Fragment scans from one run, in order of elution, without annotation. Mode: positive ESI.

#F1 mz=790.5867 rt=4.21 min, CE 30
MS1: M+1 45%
+++ (25-60%):
58.9485 70.9761 137.8271 166.1194 166.8896 241.0279 604.6678
++++ (60-100%):
89.0601 302.7852

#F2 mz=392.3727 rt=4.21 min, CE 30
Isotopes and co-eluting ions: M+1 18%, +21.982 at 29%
+++ (25-60%):
79.8795
++++ (60-100%):
67.0492 80.8813 109.9025 121.9238 221.0389 302.7862

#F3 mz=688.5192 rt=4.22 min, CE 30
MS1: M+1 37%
+++ (25-60%):
61.9929 133.0855 176.2074 214.1575 221.2271 302.7848 483.1076 518.0919
++++ (60-100%):
89.0602 214.1474

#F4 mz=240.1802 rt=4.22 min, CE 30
+++ (25-60%):
55.9147 66.9419 73.0287 84.0835 104.8816 130.0438 217.0399
++++ (60-100%):
89.0600 195.1226

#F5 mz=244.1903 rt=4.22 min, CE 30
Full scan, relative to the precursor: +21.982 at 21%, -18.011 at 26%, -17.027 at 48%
++++ (60-100%):
72.9658 115.9279 121.8587 209.1540 221.0722

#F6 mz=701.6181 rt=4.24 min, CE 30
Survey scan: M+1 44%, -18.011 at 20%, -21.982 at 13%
+++ (25-60%):
185.8458 220.2771 384.3261 406.8625 456.0428 496.8866 638.0389
++++ (60-100%):
302.7812 302.8012

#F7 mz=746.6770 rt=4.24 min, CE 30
+++ (25-60%):
287.9247 302.7684 304.2104 384.3246 453.0954 512.4906 545.5113 737.0641
++++ (60-100%):
89.0600 133.0856

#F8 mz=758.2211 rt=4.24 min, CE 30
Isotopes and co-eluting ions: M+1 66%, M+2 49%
++++ (60-100%):
81.1079 187.9510 210.2672 235.1237 240.8920 299.0600 302.7983 372.6842 458.6607 560.3088

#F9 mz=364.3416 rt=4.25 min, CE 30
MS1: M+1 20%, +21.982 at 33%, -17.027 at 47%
+++ (25-60%):
164.9146 171.9987 299.2828 342.9158
++++ (60-100%):
103.0834 231.2268 302.7986

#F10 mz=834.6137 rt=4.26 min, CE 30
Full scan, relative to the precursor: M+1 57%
+++ (25-60%):
259.0247 302.8100
++++ (60-100%):
88.9442 237.9287 302.7957 414.3488 522.5545 557.2722 727.3631 779.9899

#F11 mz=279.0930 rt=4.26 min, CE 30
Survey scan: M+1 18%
++ (5-25%):
55.0550 61.9838 82.9587 86.1085 132.1511 149.0228 150.1362 157.9347
++++ (60-100%):
279.0926

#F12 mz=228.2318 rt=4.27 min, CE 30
++ (5-25%):
75.0325 105.9375 142.9907 146.0890 149.0595 160.8872 163.9649
+++ (25-60%):
215.2675
++++ (60-100%):
228.2318

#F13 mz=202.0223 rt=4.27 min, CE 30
++ (5-25%):
62.0154 67.0641 78.0694 149.0958 152.0563 202.0219
+++ (25-60%):
167.1062
++++ (60-100%):
179.0061

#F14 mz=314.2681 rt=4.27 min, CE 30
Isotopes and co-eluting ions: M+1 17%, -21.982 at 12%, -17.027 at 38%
+++ (25-60%):
53.9575 61.9952 93.1005 116.9857 129.9363 172.8824 302.7838
++++ (60-100%):
213.9890 214.0009

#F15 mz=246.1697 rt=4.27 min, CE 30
++++ (60-100%):
161.0943 187.0952

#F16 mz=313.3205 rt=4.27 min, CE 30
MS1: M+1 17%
+++ (25-60%):
50.9340 62.0798 136.9739 254.8779
++++ (60-100%):
142.1590 172.1692 302.7899 313.3199

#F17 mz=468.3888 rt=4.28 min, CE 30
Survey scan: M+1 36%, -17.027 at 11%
+++ (25-60%):
56.8967 83.0800 149.1504 150.8797 158.0038 171.2096 174.8706
++++ (60-100%):
133.0859 377.9693 398.4497

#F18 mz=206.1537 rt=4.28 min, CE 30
++ (5-25%):
120.9809 147.1293 183.0377 188.1068 190.9583
++++ (60-100%):
206.1535

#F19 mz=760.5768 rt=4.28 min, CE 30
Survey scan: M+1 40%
++ (5-25%):
89.0599 130.9537 157.8185 356.9223 367.7902 643.7173
+++ (25-60%):
62.0573 302.7951
++++ (60-100%):
211.2577 211.2704

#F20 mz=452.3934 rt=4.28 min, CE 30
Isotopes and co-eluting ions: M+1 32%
+++ (25-60%):
134.1611 188.7703 226.0486
++++ (60-100%):
89.0600 133.0858

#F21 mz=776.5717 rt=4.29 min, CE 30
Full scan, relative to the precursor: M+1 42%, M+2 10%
+++ (25-60%):
89.0268 259.2549 281.0656 316.7835 347.2106
++++ (60-100%):
89.0599 153.8223 302.7971 460.8238 505.9991

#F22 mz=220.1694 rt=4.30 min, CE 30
++ (5-25%):
124.0612 161.9998 168.8783 211.0402 215.0234 215.0337
++++ (60-100%):
220.1693

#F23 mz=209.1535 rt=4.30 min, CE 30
+++ (25-60%):
68.8831 70.9130 78.0753 145.1125 176.9874 185.7835
++++ (60-100%):
84.9602 209.1535

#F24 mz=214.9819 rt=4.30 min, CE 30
++++ (60-100%):
465.5170 485.8238 577.1089 644.9130 1149.0966 3346.2041 4183.2930 4312.0371 4626.2192 4746.9062

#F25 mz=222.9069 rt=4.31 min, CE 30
++++ (60-100%):
419.5284 645.8488 748.7995 897.9925 1123.0110 4127.2622 4744.2739

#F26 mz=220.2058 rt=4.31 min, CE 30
++ (5-25%):
70.9654 74.8757 167.1806 199.0162 202.0042 202.1219
+++ (25-60%):
214.9305
++++ (60-100%):
220.2056

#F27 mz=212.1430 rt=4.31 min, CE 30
++ (5-25%):
60.9723 61.0006 77.8960 98.8779 114.8763 133.0857 151.0964
+++ (25-60%):
89.0601 195.1223
++++ (60-100%):
212.1431

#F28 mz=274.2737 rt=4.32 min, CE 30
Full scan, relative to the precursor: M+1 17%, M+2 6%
+ (0-5%):
62.0502 203.8222 211.0569 268.7869
++++ (60-100%):
274.2735

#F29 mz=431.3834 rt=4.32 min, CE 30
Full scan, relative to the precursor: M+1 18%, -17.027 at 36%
+++ (25-60%):
54.9879 88.0648 95.0294 96.9277 177.2289 181.8559 327.9398
++++ (60-100%):
230.1155 302.7931

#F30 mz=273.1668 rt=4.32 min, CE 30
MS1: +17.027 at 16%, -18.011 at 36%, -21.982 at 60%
++ (5-25%):
197.8219
+++ (25-60%):
213.9456 213.9575
++++ (60-100%):
273.1662

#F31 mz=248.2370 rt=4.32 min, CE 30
++ (5-25%):
67.9578 67.9951 165.8303 205.8437 222.8679 230.1541
++++ (60-100%):
248.2366

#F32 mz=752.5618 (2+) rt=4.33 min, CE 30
+++ (25-60%):
105.6938 106.3567 134.1346 194.4775 222.1462 932.1704 988.9473 1251.8381
++++ (60-100%):
214.6363

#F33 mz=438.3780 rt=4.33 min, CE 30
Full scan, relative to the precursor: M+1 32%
++++ (60-100%):
50.0101 55.9747 56.9032 133.0856 163.1826 201.0944 238.9166 251.8668 324.7538 347.6613

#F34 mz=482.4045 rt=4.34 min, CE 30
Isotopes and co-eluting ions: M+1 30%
+++ (25-60%):
60.9742 95.9878 120.0409 245.0882 302.7935 375.9783 407.9493 479.9725
++++ (60-100%):
89.0600 133.0859

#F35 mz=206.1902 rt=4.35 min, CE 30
++ (5-25%):
124.0835 185.2263
++++ (60-100%):
206.1899

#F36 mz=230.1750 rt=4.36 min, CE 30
++ (5-25%):
54.9551 62.0834 82.9795 112.0355 134.1712 135.8615 191.1912 195.1378 230.1754
++++ (60-100%):
210.7679

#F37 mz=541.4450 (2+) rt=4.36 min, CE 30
++ (5-25%):
168.7785 203.1353 222.1759
+++ (25-60%):
87.6499 89.0602 133.0856 242.3387 386.6250 980.4331
++++ (60-100%):
214.6441

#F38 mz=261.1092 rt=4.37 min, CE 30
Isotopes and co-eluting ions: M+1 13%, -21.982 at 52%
++ (5-25%):
84.0001 149.9460 156.8047 183.9119 184.0057 198.1018 210.8239
+++ (25-60%):
261.1097
++++ (60-100%):
210.8002 210.8116

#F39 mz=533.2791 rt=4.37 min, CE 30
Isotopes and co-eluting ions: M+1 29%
+++ (25-60%):
178.1435 214.9298 238.8757 291.0687 381.3506 435.8297 444.7005 478.6744
++++ (60-100%):
214.9417 533.2787

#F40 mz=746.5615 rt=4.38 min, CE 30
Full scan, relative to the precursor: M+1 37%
+++ (25-60%):
80.9888 218.8330 290.0034 302.7919 444.9546 550.2252 666.5907
++++ (60-100%):
89.0600 133.0858 384.3265

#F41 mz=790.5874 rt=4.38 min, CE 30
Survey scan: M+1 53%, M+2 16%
+++ (25-60%):
91.0438 133.0854 214.0121 302.7862 344.4026 416.8747 431.9222 490.0191
++++ (60-100%):
89.0600 214.0016

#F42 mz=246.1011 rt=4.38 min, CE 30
++++ (60-100%):
84.9601 193.7869

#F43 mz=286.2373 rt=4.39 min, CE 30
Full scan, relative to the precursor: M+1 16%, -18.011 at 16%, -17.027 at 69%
++++ (60-100%):
85.8909 87.0357 97.1252 238.7714 242.3026 281.8612

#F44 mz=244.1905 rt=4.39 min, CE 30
++++ (60-100%):
175.0989 176.1147 244.1906

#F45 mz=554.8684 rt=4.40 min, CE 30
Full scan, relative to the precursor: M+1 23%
++++ (60-100%):
74.0007 113.9980 127.1654 198.1826 293.2589 302.7853 346.8313 428.4713

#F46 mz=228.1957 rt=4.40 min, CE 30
+++ (25-60%):
51.0372 66.0718 81.0999 149.0595 172.9349
++++ (60-100%):
84.9599 163.9647 175.1476 205.0392

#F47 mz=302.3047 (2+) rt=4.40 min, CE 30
++ (5-25%):
148.5239 210.4292 284.2925 356.5436 413.2678 419.3951 509.4827 522.9565
++++ (60-100%):
214.6374 302.3048

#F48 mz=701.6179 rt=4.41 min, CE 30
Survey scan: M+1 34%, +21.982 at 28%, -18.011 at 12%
+++ (25-60%):
58.9180 116.9069 119.8873 193.0288 205.0605 301.1246 487.1555 585.9565
++++ (60-100%):
302.7961 384.3256

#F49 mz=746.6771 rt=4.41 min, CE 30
+++ (25-60%):
61.9888 90.9534 133.0854 206.9291 547.1550 580.3436 701.1176 707.2062
++++ (60-100%):
89.0600 384.3246

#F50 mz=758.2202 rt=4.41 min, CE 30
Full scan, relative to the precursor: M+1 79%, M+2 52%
+++ (25-60%):
109.0915 268.9180 457.9165 668.5941
++++ (60-100%):
302.7968

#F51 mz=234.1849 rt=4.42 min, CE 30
++ (5-25%):
84.0927 188.0912 209.8428 215.2616 215.2715
++++ (60-100%):
234.1847

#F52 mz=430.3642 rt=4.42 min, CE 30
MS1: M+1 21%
++++ (60-100%):
50.0782 80.9660 88.1054 160.8279 289.0005 291.2246 299.3637 353.0798

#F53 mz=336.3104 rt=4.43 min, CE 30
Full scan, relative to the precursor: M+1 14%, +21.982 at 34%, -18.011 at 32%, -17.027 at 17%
+++ (25-60%):
57.9351 95.9183 302.7925 312.2388
++++ (60-100%):
151.0960

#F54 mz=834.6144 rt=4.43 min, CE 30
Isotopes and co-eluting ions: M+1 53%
+++ (25-60%):
66.9464 95.9156 98.0815 233.9493 265.7601 508.8984 642.1046
++++ (60-100%):
214.8689 214.8795 302.7939

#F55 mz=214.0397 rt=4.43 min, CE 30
++ (5-25%):
63.8846 214.0390
++++ (60-100%):
191.0238

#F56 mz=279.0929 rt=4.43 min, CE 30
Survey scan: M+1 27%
++ (5-25%):
67.0996 89.9145 90.9789 104.1048 149.0226 213.8794 213.8899 251.1474
++++ (60-100%):
279.0928

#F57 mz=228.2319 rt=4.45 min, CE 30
++ (5-25%):
76.9272 84.9601 109.1013 122.0503 149.0593 175.1474 211.2361 213.0914
+++ (25-60%):
163.9644
++++ (60-100%):
228.2316

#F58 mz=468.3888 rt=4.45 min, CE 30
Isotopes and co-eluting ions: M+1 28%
+++ (25-60%):
56.0634 89.0599 133.0859 176.9758 214.9744 302.7860 317.9771 408.0872
++++ (60-100%):
211.1525 214.9633

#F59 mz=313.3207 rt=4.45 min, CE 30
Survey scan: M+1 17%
++++ (60-100%):
63.9878 142.1585 190.0009 201.8141 212.2054 262.1044 313.3206

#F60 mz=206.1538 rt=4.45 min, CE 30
++ (5-25%):
51.0470 52.0525 62.0562 70.9119 99.8913 101.9954 183.0377
++++ (60-100%):
206.1535

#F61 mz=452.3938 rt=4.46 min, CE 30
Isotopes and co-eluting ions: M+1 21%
+++ (25-60%):
77.0529 85.9306 94.9380 105.0623 133.0855 150.8873 302.7804 386.0428
++++ (60-100%):
89.0599 302.8005

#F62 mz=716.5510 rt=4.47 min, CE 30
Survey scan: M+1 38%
+++ (25-60%):
86.0257 120.1282 251.9675 396.0809 404.9957 430.1327 674.7944
++++ (60-100%):
89.0601 133.0863 302.7878

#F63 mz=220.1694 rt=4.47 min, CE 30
++ (5-25%):
60.0528 103.9628 130.0016
+++ (25-60%):
215.0292
++++ (60-100%):
220.1692

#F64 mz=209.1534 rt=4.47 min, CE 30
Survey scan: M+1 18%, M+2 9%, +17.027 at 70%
++ (5-25%):
68.9719 102.8901
+++ (25-60%):
84.9602
++++ (60-100%):
209.1533

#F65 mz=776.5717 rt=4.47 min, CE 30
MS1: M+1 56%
++++ (60-100%):
61.9886 89.0600 94.0589 188.2370 210.1100 299.3307 323.9153 352.0572 361.8717 396.3042

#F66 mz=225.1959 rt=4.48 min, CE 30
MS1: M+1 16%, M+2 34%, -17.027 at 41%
++ (5-25%):
61.9387 70.0492 90.8936 100.1124 117.8353 130.8865 165.0905
++++ (60-100%):
225.1955

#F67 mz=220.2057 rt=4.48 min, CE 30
++ (5-25%):
53.9031 58.0378 73.9675 90.9190 202.1219 211.8571
++++ (60-100%):
220.2054

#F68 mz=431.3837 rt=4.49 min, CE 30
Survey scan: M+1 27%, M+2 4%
++++ (60-100%):
60.9680 284.3280 302.7929 313.9119 359.2653 374.4413

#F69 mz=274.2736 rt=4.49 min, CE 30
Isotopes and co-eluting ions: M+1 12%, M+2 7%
+ (0-5%):
54.0851 164.8301 200.1455 221.2487 254.0198
++++ (60-100%):
274.2734

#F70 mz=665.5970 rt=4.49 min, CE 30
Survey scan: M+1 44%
++++ (60-100%):
150.8547 194.0557 293.2189 302.7893 366.9071 454.0908

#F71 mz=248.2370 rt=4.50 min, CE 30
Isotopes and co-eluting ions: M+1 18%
++ (5-25%):
62.0141 156.0040 161.1337
++++ (60-100%):
248.2367

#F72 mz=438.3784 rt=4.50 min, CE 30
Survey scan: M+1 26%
+++ (25-60%):
89.0602 112.1185 133.0857 302.7931 305.2667 305.8916 309.1050
++++ (60-100%):
214.8050 214.8154

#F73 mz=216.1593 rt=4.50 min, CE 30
++ (5-25%):
62.0585 139.9472 168.0369 202.7659 204.1774
+++ (25-60%):
193.0218 199.0962
++++ (60-100%):
211.2093 211.2222

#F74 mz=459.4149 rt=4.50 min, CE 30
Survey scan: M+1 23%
+++ (25-60%):
50.0467 107.8434 297.7178 300.2049 325.3779
++++ (60-100%):
62.0034 74.0970 122.1026 302.7938

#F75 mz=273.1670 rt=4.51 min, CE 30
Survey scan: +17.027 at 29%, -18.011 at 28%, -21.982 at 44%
++ (5-25%):
58.0617 65.0340 68.0126 68.9824 204.1026 206.1762
++++ (60-100%):
273.1667

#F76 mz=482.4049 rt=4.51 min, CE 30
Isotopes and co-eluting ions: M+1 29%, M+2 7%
+++ (25-60%):
65.9737 129.0551 248.2935 293.7709 302.8027 332.6803 435.5031
++++ (60-100%):
89.0600 133.0857 302.7825

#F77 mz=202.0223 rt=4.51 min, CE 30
++ (5-25%):
143.8936 149.0957 170.1175 185.0806
+++ (25-60%):
167.1063 202.0221
++++ (60-100%):
179.0062

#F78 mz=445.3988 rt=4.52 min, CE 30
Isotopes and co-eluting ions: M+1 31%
+++ (25-60%):
61.9935 117.0247 173.8226 184.9642 213.1827 283.0565 302.7892 410.3993
++++ (60-100%):
214.1723 214.1844

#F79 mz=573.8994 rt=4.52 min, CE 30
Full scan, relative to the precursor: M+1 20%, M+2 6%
+++ (25-60%):
54.0191 68.9311 72.0163 323.0072 359.9647 545.1125
++++ (60-100%):
302.7975

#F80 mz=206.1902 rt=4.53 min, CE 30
++ (5-25%):
61.9837 69.0953 69.9985 70.0458 177.9520
++++ (60-100%):
206.1898

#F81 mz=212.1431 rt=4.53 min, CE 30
++ (5-25%):
62.0003 133.0858
+++ (25-60%):
89.0600 195.1223
++++ (60-100%):
212.1430

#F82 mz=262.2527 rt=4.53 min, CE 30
++ (5-25%):
62.0734 168.9573 180.8208
++++ (60-100%):
262.2524

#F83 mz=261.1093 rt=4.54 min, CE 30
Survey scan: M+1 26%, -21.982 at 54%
+++ (25-60%):
78.0872 113.9991 134.9430
++++ (60-100%):
261.1113

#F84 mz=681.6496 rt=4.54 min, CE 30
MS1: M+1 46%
+++ (25-60%):
79.0756 248.9748 352.8239 542.9509
++++ (60-100%):
381.3821

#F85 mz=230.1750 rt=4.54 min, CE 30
++ (5-25%):
76.0987 98.0444 109.0972 136.0824 172.0923 195.1371 207.0377 210.7608 230.1751
++++ (60-100%):
210.7708

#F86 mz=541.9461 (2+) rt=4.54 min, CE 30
+++ (25-60%):
104.3120 133.0858 133.2758 196.4227 233.3473 262.1650 268.0981 302.7917 780.3881
++++ (60-100%):
214.6478

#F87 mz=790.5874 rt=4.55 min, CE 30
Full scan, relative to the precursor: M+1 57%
+++ (25-60%):
92.0223 149.9676 190.0991 301.8638 621.0287 675.4931 721.0580
++++ (60-100%):
89.0601 302.7994 701.7676

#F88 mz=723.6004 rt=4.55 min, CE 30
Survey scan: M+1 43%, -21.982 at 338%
+++ (25-60%):
72.0776 96.0934 111.9051 214.9989 225.9357 302.7882 451.4455 452.2876 686.4316
++++ (60-100%):
723.5955

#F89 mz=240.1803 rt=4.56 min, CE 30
+++ (25-60%):
73.0289 144.8253 171.9464 177.9245 217.0395
++++ (60-100%):
89.0601 133.0860 195.1222 214.9346 214.9454

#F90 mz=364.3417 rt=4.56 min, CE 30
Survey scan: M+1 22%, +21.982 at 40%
+++ (25-60%):
70.9177 109.1109 113.8943 173.1255
++++ (60-100%):
55.9657 302.7883

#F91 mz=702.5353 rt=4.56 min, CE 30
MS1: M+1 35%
++ (5-25%):
61.9952 282.3392 331.1803 384.3255 607.4347
+++ (25-60%):
133.0857 214.0396 214.0524 385.3289
++++ (60-100%):
89.0601

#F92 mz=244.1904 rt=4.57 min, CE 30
++++ (60-100%):
85.9066 150.9255 212.2202 221.0533

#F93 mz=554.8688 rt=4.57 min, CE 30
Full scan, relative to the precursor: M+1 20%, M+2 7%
++++ (60-100%):
99.1263 266.3331 319.9152 345.1072 426.7977 471.0628

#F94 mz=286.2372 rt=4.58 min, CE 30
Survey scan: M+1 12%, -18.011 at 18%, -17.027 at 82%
++++ (60-100%):
62.0732 74.0972 91.1268 114.0787 133.0024 216.1310

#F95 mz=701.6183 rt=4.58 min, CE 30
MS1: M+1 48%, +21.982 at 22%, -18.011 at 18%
++ (5-25%):
194.8260 204.8427 313.3843 322.2441 355.2978 367.0670 401.3516 427.8856
+++ (25-60%):
302.7928
++++ (60-100%):
384.3255

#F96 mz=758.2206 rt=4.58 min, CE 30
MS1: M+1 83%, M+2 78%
+++ (25-60%):
55.9886 70.9585 98.8699 222.8599 299.0587 398.3513 651.1287 711.3539
++++ (60-100%):
302.7801 302.8009

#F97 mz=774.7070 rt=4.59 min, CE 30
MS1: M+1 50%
+++ (25-60%):
58.0812 166.8412 388.1981 452.5005 527.6846 724.6961
++++ (60-100%):
74.0969 261.7229 302.7893 769.7214

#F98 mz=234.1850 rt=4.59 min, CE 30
++ (5-25%):
61.9816 85.0097 132.1288 138.0557 148.1795 188.0914
+++ (25-60%):
215.2691
++++ (60-100%):
234.1845

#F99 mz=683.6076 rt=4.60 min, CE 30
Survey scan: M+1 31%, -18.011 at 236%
+++ (25-60%):
106.8582 207.9137 302.7847 361.0274 492.7691 526.1513 578.4519 589.4496 655.6548
++++ (60-100%):
384.3253

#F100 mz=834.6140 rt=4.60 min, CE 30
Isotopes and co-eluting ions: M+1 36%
+++ (25-60%):
95.0119 133.0855 336.8265 346.8379 467.2482 502.0042 785.2442
++++ (60-100%):
89.0600 302.7845 433.7137

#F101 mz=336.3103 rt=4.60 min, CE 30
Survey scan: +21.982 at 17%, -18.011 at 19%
++++ (60-100%):
62.0739 73.0654 83.9200 89.0602 90.9638 245.8379

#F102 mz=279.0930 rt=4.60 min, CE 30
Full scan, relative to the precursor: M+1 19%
++ (5-25%):
65.9803 72.0055 79.9898 81.0351 82.8837 143.0248
++++ (60-100%):
279.0930

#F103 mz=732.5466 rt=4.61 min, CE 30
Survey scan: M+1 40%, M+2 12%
+++ (25-60%):
96.0030 140.9051 160.1323 290.3525 375.3787 462.3644 566.5228 639.8073
++++ (60-100%):
133.0858 302.7914

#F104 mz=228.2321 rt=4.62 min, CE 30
++ (5-25%):
58.9176 119.9750 149.0594 151.1976 163.9647 185.8835 205.0391
+++ (25-60%):
214.8611 214.8727
++++ (60-100%):
228.2319

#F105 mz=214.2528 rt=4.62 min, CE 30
++ (5-25%):
55.6785 61.9839 62.2130 71.6626 84.6197 147.7331
++++ (60-100%):
191.0237 214.2525

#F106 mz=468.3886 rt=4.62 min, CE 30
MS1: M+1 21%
+++ (25-60%):
111.9890 211.1295 211.1768 220.9098 268.9517
++++ (60-100%):
89.0599 133.0858 211.1524 302.7884 440.7650

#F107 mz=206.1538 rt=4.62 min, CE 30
++ (5-25%):
62.0568 79.0760 83.9107 89.0850 130.8388
++++ (60-100%):
206.1537

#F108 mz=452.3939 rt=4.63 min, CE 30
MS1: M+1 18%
+++ (25-60%):
120.9959 129.1125 171.0902 366.2492
++++ (60-100%):
89.0602 115.8639 294.8781 302.7910 382.6530

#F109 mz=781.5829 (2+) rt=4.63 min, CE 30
++ (5-25%):
118.1121 118.1969 123.0380 348.2363 452.3342
+++ (25-60%):
302.7943 955.8360 1296.7843 1413.5059
++++ (60-100%):
214.6452

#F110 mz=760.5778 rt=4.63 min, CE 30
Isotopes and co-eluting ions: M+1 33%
+++ (25-60%):
97.0759 197.9742 256.7131 655.9994 748.0845
++++ (60-100%):
89.0600 133.0857 214.8379 214.8486 302.7899

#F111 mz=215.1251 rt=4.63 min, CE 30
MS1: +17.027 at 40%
++ (5-25%):
55.9821 75.9363
++++ (60-100%):
215.1255

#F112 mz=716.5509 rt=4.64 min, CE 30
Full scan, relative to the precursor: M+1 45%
+++ (25-60%):
141.1602 196.1142 239.1064 248.9251 360.9575 380.2024 388.4105
++++ (60-100%):
89.0600 133.0856 302.7860

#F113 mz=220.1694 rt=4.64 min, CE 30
++ (5-25%):
94.8829 100.9500 202.1230
++++ (60-100%):
220.1690

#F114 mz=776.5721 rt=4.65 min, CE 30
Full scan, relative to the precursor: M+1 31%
++ (5-25%):
84.9245 121.0181 171.8427 213.0058 214.0132 302.7954 359.2805 607.0053
+++ (25-60%):
213.9915
++++ (60-100%):
214.0014

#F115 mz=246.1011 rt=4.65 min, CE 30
++++ (60-100%):
71.0850 123.0092

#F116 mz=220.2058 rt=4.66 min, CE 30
++ (5-25%):
57.0287 93.8661 126.1472 189.0954
++++ (60-100%):
220.2056

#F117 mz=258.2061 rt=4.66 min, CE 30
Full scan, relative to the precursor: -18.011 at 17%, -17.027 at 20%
++++ (60-100%):
62.0735 78.9516 170.8327 223.1679 235.0512

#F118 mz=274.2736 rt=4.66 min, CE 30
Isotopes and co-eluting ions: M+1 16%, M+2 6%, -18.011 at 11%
+ (0-5%):
57.9894 65.9248 256.2626
++++ (60-100%):
274.2733

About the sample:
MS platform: Thermo Q Exactive HF-X Orbitrap
Study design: Hep3B liver cells expressing wild type or I148M mutant PNPLA3 were grown with or without oleic acid to study effects on the cellular lipidome. The design crosses genotype with oleic acid supplementation, with three biological replicates and technical injections each.
Sample: run type: pooled QC; method: data-dependent MS2, positive mode; material: Hep3B Cells; chromatography: Reversed phase; Thermo Accucore C30 (150 x 2.1mm,2.6um)
Study: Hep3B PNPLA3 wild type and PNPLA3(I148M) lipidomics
